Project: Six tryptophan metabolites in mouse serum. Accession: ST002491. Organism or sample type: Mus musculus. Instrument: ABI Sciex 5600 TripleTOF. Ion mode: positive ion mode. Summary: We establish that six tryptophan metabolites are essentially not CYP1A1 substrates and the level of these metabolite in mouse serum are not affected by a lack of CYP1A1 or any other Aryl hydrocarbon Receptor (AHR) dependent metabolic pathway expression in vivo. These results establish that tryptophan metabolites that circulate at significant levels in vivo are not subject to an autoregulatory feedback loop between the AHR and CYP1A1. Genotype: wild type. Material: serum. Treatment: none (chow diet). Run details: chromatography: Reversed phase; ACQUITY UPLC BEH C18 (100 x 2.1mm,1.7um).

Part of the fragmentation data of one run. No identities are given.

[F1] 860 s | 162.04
- main peaks: 73.0274

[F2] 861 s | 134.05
- main peaks: 64.9242

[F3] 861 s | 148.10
- main peaks: 102.0358

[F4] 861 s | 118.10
- main peaks: 58.0636, 58.0710, 59.0715

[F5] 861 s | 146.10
- main peaks: 59.9277

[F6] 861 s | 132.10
- main peaks: 62.9287

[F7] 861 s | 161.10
- main peaks: 161.1033

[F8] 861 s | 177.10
- main peaks: 65.0394, 149.0212

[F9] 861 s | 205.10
- main peaks: 123.0790

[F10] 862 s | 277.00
- main peaks: 71.0866, 86.0948, 102.0896, 158.9988, 184.0703, 209.9326, 213.9185, 224.0011, 239.9942, 240.1001, 256.0142, 256.0249, 269.0103
- other peaks: 57.0666, 57.9318, 67.0529, 254.9575, 256.0473

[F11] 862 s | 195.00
- main peaks: 81.0740, 95.0496, 121.0264
- other peaks: 77.0421, 167.0672

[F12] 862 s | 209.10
- main peaks: 137.0595, 165.0699
